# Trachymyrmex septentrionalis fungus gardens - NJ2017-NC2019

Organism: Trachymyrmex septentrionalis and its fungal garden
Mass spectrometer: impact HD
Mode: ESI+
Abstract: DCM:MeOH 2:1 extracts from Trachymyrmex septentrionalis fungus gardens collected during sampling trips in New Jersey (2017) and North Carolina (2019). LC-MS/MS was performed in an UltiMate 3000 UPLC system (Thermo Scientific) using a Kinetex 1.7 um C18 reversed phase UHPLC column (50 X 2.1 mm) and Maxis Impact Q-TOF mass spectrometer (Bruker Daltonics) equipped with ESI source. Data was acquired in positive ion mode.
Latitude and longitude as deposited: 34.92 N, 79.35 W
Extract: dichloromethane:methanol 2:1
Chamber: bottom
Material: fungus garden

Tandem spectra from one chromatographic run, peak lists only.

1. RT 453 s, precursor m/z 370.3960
85.0672, 5
111.0887, 4
181.0597, 4
266.9872, 4
284.9904, 5
352.3842, 23
353.3910, 6
368.3792, 28
370.3954, 100

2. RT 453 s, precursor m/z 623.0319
393.9630, 24
413.9705, 14
415.9659, 12
455.9815, 21
475.9901, 23
477.9844, 39
540.0038, 94
541.0063, 11
558.0150, 28
623.0315, 100

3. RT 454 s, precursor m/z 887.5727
547.2329, 30
548.2327, 11
575.2644, 34
576.2670, 13
606.2496, 9
607.2545, 38
608.2579, 18
609.2703, 10
885.5591, 100
887.5720, 100

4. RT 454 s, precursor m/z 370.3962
85.0646, 5
147.0908, 5
179.0477, 4
221.0948, 5
268.9611, 4
352.3869, 14
353.3852, 9
368.3777, 23
368.4169, 13
370.3953, 100

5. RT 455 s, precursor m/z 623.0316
351.9496, 10
393.9622, 18
413.9694, 14
415.9661, 13
455.9821, 19
475.9903, 21
477.9850, 33
540.0032, 91
558.0148, 30
623.0313, 100

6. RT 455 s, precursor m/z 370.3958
284.9977, 5
352.3807, 25
353.3842, 4
368.3823, 24
370.3955, 100

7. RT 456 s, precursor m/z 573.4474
123.0131, 4
125.1041, 4
317.1959, 39
318.1981, 16
411.3498, 13
473.3563, 6
570.5734, 7
571.4391, 10
571.4849, 6
573.4496, 100

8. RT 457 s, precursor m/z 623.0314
331.9434, 12
393.9628, 21
413.9696, 14
415.9665, 12
455.9827, 20
475.9898, 22
477.9843, 37
540.0036, 87
558.0146, 33
623.0316, 100

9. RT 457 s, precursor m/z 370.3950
299.0476, 4
352.3829, 22
353.3843, 8
368.2160, 4
368.3817, 44
370.3961, 100

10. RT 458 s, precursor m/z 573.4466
123.0839, 8
291.1823, 9
317.1964, 72
318.2016, 11
411.3529, 28
412.3660, 6
473.3541, 7
570.4893, 8
571.4722, 11
573.4437, 100

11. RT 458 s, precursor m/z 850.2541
223.0455, 25
284.9966, 15
299.0488, 41
355.0601, 100
356.0602, 44
357.0563, 19
359.0184, 39
360.0191, 15
371.0920, 36
429.0796, 22

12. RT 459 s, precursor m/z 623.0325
331.9431, 12
393.9627, 20
413.9697, 13
415.9658, 15
455.9831, 21
475.9885, 21
477.9844, 37
540.0039, 89
558.0161, 32
623.0312, 100

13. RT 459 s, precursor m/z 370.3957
352.3848, 25
353.3846, 3
368.3788, 88
370.3952, 100

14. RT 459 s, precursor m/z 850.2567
223.0441, 18
284.9945, 19
299.0487, 32
355.0592, 100
356.0603, 37
357.0583, 25
359.0200, 39
371.0918, 34
429.0812, 26
445.1150, 16

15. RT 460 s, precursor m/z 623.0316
331.9430, 10
351.9485, 10
393.9622, 19
413.9699, 12
455.9818, 18
475.9893, 20
477.9851, 36
540.0037, 90
558.0140, 29
623.0318, 100

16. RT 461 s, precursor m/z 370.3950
130.0949, 2
352.3861, 12
368.3785, 100
370.3953, 60

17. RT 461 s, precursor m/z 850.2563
284.9952, 28
297.0685, 18
299.0490, 57
355.0588, 100
356.0594, 40
357.0581, 24
359.0209, 45
371.0932, 43
429.0819, 33
445.1125, 21

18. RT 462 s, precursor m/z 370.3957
102.0583, 3
209.0600, 3
352.3846, 11
353.3867, 2
368.3793, 100
370.3954, 70

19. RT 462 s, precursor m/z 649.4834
204.0936, 6
243.0824, 3
468.3506, 12
469.3547, 5
495.2639, 3
519.3723, 3
551.3337, 4
634.5810, 4
647.4702, 8
649.4800, 100

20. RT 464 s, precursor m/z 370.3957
88.0424, 3
102.0581, 2
116.0734, 2
352.3843, 18
353.3873, 2
368.3801, 100
370.3945, 61

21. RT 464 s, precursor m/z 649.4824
204.0900, 4
260.2193, 2
468.3544, 15
469.3537, 5
495.2623, 5
551.3365, 3
634.5743, 2
647.4677, 4
647.5168, 2
649.4819, 100

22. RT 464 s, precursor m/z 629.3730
223.0439, 5
225.0254, 3
284.9958, 4
299.0490, 3
319.2093, 4
355.0590, 7
411.3532, 4
626.4787, 5
627.4980, 10
629.3721, 100

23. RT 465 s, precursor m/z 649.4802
204.0918, 5
439.1982, 2
468.3523, 15
469.3580, 7
495.2613, 6
551.3235, 4
607.3866, 3
634.5779, 2
647.4682, 4
649.4808, 100

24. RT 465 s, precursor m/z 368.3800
200.1783, 2
237.0924, 2
284.2775, 4
309.1179, 2
352.3837, 11
353.3850, 2
366.3573, 3
368.3793, 100

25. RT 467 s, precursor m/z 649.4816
204.0927, 6
222.1037, 2
439.1944, 2
468.3529, 13
469.3588, 6
495.2642, 9
551.3307, 3
608.4145, 2
647.4667, 5
649.4815, 100

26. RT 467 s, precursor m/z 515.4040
256.2478, 10
257.2505, 3
283.2516, 10
284.2527, 3
483.3770, 62
484.3814, 19
485.3843, 3
512.5021, 10
513.4064, 3
515.4033, 100

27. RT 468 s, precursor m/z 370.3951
102.0560, 4
352.3809, 18
368.3781, 95
370.3941, 100

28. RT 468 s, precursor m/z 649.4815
204.0917, 8
468.3541, 14
469.3672, 4
495.2652, 9
551.3254, 7
607.3896, 4
608.4272, 7
609.4296, 4
647.4789, 5
649.4819, 100

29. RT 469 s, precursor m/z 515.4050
123.0113, 4
256.2469, 14
257.2508, 6
283.2489, 17
483.3784, 62
484.3798, 27
485.3795, 4
512.5024, 14
513.5078, 8
515.4029, 100

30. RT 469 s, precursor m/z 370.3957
88.0392, 3
116.0752, 3
268.9693, 3
352.3810, 21
353.3897, 6
368.3805, 100
370.3953, 98

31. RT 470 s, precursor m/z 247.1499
83.0234, 2
107.0291, 16
124.0570, 100
125.0595, 8
148.0611, 22
149.0603, 3
165.0886, 7
189.0942, 2

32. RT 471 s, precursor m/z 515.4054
109.0687, 6
256.2476, 14
283.2490, 18
284.2585, 5
483.3766, 59
484.3789, 21
512.5012, 12
513.4374, 4
513.5014, 8
515.4041, 100

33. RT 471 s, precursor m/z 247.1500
107.0272, 6
124.0573, 100
125.0603, 5
148.0602, 26
149.0672, 4
165.0894, 10
189.0890, 3
228.2111, 4

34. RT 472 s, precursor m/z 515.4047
256.2466, 13
257.2484, 3
283.2478, 17
284.2511, 6
483.3779, 57
484.3831, 14
512.5034, 14
513.4057, 4
513.4957, 6
515.4039, 100

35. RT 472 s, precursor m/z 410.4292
95.0512, 2
121.0700, 2
157.0777, 2
161.0708, 2
175.0873, 2
237.0927, 3
240.2508, 2
340.3459, 17
341.3492, 3
410.4291, 100

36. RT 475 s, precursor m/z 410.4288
102.0560, 1
109.0708, 1
135.0896, 1
147.0883, 1
158.1272, 1
161.0711, 1
175.0858, 1
340.3475, 15
341.3513, 4
410.4290, 100

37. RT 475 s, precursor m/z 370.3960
177.0657, 3
179.0827, 3
284.9928, 3
352.3849, 16
353.3859, 4
368.3797, 100
370.3960, 86

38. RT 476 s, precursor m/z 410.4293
81.0355, 1
88.0390, 1
95.0523, 1
102.0580, 1
107.0520, 1
163.1248, 2
175.0891, 2
340.3472, 16
341.3528, 5
410.4287, 100

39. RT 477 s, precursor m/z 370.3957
352.3808, 15
353.3932, 3
368.3790, 100
370.3961, 60

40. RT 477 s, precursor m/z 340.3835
79.0154, 4
95.0522, 3
256.2473, 13
257.2504, 4
338.2704, 4
338.3291, 13
340.3833, 100

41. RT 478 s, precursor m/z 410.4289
71.0467, 2
81.0329, 1
107.0518, 1
158.1290, 1
163.1238, 1
189.1448, 1
240.2514, 1
340.3464, 19
341.3498, 4
410.4291, 100

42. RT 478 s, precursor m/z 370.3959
352.3812, 10
353.3874, 4
368.3794, 100
370.3941, 46

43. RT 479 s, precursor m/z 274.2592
88.0389, 6
106.0534, 11
124.0572, 6
212.2179, 5
254.2333, 18
256.2466, 24
257.2511, 5
274.2587, 100

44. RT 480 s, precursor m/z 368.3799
284.2822, 5
352.3834, 11
353.3879, 2
366.1848, 2
368.3797, 100

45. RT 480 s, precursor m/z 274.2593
88.0415, 10
106.0520, 10
230.2282, 11
254.2270, 6
256.2516, 16
274.2591, 100

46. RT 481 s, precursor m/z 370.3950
102.0579, 4
179.0426, 3
352.3822, 20
353.3878, 7
368.3803, 100
370.3956, 83

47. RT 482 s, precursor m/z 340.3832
111.0849, 4
149.1054, 4
256.2477, 18
338.2768, 4
338.3305, 9
340.3826, 100

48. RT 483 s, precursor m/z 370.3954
352.3840, 13
353.3871, 6
368.3290, 3
368.3801, 100
370.3952, 68

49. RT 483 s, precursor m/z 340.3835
95.0503, 4
111.0491, 4
134.0706, 4
256.2467, 16
257.2510, 4
296.3161, 4
338.2703, 10
338.3280, 6
340.3834, 100

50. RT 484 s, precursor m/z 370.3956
237.0934, 3
352.3842, 29
353.3852, 5
368.1645, 4
368.3790, 100
370.3956, 96

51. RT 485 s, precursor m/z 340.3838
149.1042, 3
153.1011, 4
256.2453, 14
340.3821, 100

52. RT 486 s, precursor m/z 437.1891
114.0985, 5
193.0630, 7
249.0889, 5
293.1238, 5
435.1953, 11
437.1893, 100

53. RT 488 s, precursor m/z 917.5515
506.2283, 13
534.2258, 36
535.2250, 21
589.2440, 36
593.2741, 15
620.2612, 57
675.2826, 14
900.5378, 19
901.5400, 14
917.5464, 100

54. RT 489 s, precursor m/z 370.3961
123.0133, 4
237.0932, 5
352.3842, 14
353.3852, 5
354.3971, 4
368.3811, 3
368.4157, 7
370.3943, 100

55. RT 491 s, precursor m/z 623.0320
331.9422, 11
393.9626, 20
413.9715, 19
415.9662, 12
455.9832, 19
475.9889, 18
477.9865, 30
540.0046, 83
558.0148, 30
623.0319, 100

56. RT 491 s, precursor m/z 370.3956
85.0657, 4
352.3866, 20
353.3881, 6
368.4194, 8
370.3954, 100

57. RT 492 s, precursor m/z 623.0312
331.9434, 12
393.9640, 19
415.9655, 13
455.9821, 18
475.9896, 21
477.9859, 38
540.0026, 93
541.0073, 11
558.0156, 32
623.0314, 100

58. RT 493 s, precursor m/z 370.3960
352.3840, 28
353.3903, 13
368.3886, 7
368.4175, 26
370.3954, 100

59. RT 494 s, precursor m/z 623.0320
331.9445, 9
393.9636, 17
413.9702, 15
415.9666, 10
455.9843, 16
475.9891, 18
477.9838, 25
540.0037, 79
558.0150, 24
623.0316, 100

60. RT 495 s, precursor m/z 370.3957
237.0971, 4
311.1365, 3
352.3864, 28
368.1732, 3
368.4185, 9
370.3950, 100

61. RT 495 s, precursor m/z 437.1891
100.0783, 10
109.0684, 6
179.0468, 6
321.1180, 6
435.2257, 5
435.2637, 7
435.3027, 8
437.1874, 100

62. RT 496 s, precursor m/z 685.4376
685.4376, 100

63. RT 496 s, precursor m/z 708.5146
439.1968, 13
495.2625, 82
496.2668, 23
551.3265, 100
552.3328, 37
607.3904, 91
608.3937, 36
609.3969, 10
663.4555, 65
664.4584, 32

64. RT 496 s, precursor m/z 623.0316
331.9454, 13
393.9635, 15
413.9699, 14
415.9644, 15
455.9832, 18
475.9888, 23
477.9856, 36
540.0034, 99
558.0154, 23
623.0311, 100

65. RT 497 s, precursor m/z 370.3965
352.3844, 15
353.3913, 4
368.4180, 12
370.3952, 100

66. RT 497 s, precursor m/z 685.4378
685.4370, 100

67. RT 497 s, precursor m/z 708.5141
439.2002, 16
495.2628, 94
496.2665, 25
551.3262, 100
552.3295, 40
607.3907, 97
608.3935, 46
609.3965, 9
663.4541, 69
664.4584, 39

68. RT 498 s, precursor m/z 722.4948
495.2633, 14
496.2658, 5
551.3262, 18
552.3300, 7
607.3917, 15
608.3934, 7
663.4548, 9
664.4581, 4
685.4379, 100
686.4415, 30

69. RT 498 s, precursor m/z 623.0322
331.9414, 9
393.9633, 15
415.9644, 9
455.9843, 16
475.9893, 20
477.9828, 30
540.0045, 76
541.0072, 10
558.0146, 26
623.0317, 100

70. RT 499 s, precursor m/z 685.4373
685.4372, 100

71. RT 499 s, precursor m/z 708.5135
439.1979, 14
495.2630, 85
496.2643, 27
551.3267, 100
552.3305, 37
607.3901, 94
608.3932, 40
663.4540, 70
664.4582, 35
665.4631, 8

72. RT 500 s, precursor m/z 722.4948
495.2625, 17
496.2657, 5
551.3264, 18
552.3303, 6
607.3905, 16
608.3927, 7
663.4560, 11
664.4572, 6
685.4375, 100
686.4408, 29

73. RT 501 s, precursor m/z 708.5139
439.1978, 16
495.2625, 84
496.2666, 29
551.3268, 96
552.3295, 37
607.3905, 100
608.3947, 39
609.3967, 9
663.4540, 69
664.4583, 37

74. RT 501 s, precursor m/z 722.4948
495.2622, 16
496.2663, 6
551.3259, 19
552.3295, 7
607.3906, 17
608.3943, 7
663.4554, 11
664.4574, 5
685.4371, 100
686.4406, 32

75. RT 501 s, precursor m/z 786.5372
124.0571, 100
125.0582, 12
495.2639, 26
496.2639, 7
551.3270, 34
552.3292, 14
607.3910, 39
608.3948, 14
663.4531, 27
664.4579, 13

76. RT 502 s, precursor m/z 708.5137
439.1967, 15
495.2627, 79
496.2656, 25
551.3266, 95
552.3298, 37
607.3906, 100
608.3937, 43
663.4541, 68
664.4586, 33
665.4600, 9

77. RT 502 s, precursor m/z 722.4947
495.2623, 17
496.2674, 5
551.3263, 20
552.3303, 7
607.3906, 17
608.3943, 7
663.4548, 10
664.4574, 6
685.4371, 100
686.4412, 29

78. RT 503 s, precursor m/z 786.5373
124.0574, 100
125.0571, 9
495.2628, 26
496.2665, 10
551.3268, 31
552.3298, 13
607.3900, 33
608.3948, 15
663.4546, 26
664.4608, 11

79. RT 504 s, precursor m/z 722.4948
495.2625, 22
496.2665, 7
551.3272, 22
552.3307, 9
607.3909, 18
608.3964, 8
663.4550, 12
664.4581, 6
685.4375, 100
686.4412, 30

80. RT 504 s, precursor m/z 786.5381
124.0572, 100
125.0571, 8
495.2626, 26
496.2653, 8
551.3271, 32
552.3324, 12
607.3895, 37
608.3945, 14
663.4534, 27
664.4586, 10

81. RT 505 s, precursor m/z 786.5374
124.0575, 100
125.0586, 10
495.2635, 25
496.2656, 9
551.3270, 36
552.3303, 13
607.3895, 33
608.3938, 16
663.4554, 21
664.4575, 11

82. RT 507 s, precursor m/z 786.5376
124.0572, 100
125.0575, 9
495.2632, 26
496.2661, 8
551.3267, 29
552.3315, 12
607.3901, 31
608.3935, 12
663.4551, 24
664.4564, 11

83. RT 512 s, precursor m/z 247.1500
107.0286, 11
124.0576, 100
125.0610, 6
148.0610, 21
149.0658, 2
165.0885, 7
189.0931, 4

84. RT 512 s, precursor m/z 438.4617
88.0412, 1
123.0111, 1
179.0450, 1
251.1089, 1
267.1056, 2
303.1065, 2
368.3802, 12
369.3819, 4
438.4614, 100

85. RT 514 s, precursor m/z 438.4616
88.0427, 1
184.1830, 2
200.1825, 2
251.1120, 1
368.3797, 12
369.3851, 4
438.4608, 100

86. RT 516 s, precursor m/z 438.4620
114.0970, 4
123.0141, 3
237.0902, 2
253.0942, 2
267.1041, 4
303.1063, 4
368.3802, 21
369.3858, 4
436.2654, 4
438.4601, 100

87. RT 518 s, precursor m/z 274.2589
88.0417, 8
107.0560, 4
212.2163, 9
228.2141, 5
254.2303, 7
256.2480, 13
272.2395, 5
274.2585, 100

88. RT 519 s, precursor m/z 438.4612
100.0772, 2
165.0284, 1
195.0775, 2
235.1144, 2
237.0882, 1
267.1056, 2
368.3802, 10
438.4613, 100

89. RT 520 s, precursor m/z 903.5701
460.2188, 15
492.2440, 15
519.2375, 16
520.2471, 38
521.2471, 23
606.2822, 50
607.2878, 19
885.5543, 15
886.5635, 19
903.5712, 100

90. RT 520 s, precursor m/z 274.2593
106.0540, 11
212.2193, 4
254.2321, 8
255.2285, 4
256.2513, 12
272.2457, 5
274.2603, 100

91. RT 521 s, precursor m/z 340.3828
111.0474, 4
209.0603, 4
256.2483, 11
338.1557, 5
338.1953, 6
340.3818, 100

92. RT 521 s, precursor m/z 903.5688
460.2218, 12
492.2496, 15
519.2382, 16
520.2438, 60
521.2476, 27
606.2830, 51
607.2868, 24
886.5637, 21
887.5620, 12
903.5671, 100

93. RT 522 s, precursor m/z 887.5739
531.2354, 13
549.2449, 9
591.2590, 100
592.2620, 41
593.2657, 11
608.2653, 20
609.2694, 48
610.2728, 19
869.5591, 11
887.5751, 26

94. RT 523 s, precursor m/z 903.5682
492.2489, 16
519.2349, 20
520.2443, 55
521.2495, 18
575.2635, 20
606.2850, 46
607.2866, 19
635.2880, 13
886.5623, 16
903.5675, 100

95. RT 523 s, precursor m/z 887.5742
531.2364, 13
559.2244, 9
591.2598, 100
592.2621, 44
593.2609, 10
608.2619, 12
609.2699, 53
610.2716, 28
869.5685, 10
887.5741, 29

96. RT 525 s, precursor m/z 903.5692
492.2502, 15
519.2352, 22
520.2441, 56
521.2474, 15
575.2635, 22
606.2819, 49
607.2851, 19
661.3041, 16
886.5640, 19
903.5682, 100

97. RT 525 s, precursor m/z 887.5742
531.2354, 12
549.2502, 10
591.2595, 100
592.2621, 39
593.2707, 9
608.2640, 18
609.2696, 67
610.2711, 22
869.5613, 12
887.5710, 33

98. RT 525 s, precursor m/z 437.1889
100.0788, 5
123.0104, 6
434.4256, 5
435.2222, 11
435.2674, 8
437.1864, 100

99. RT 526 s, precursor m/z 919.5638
503.2391, 14
531.2307, 16
563.2639, 14
591.2614, 100
592.2596, 34
622.2841, 16
677.2961, 61
678.2984, 21
901.5580, 14
919.5642, 100

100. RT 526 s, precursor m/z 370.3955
237.0921, 8
352.3824, 31
353.3878, 5
368.4153, 18
370.3951, 100
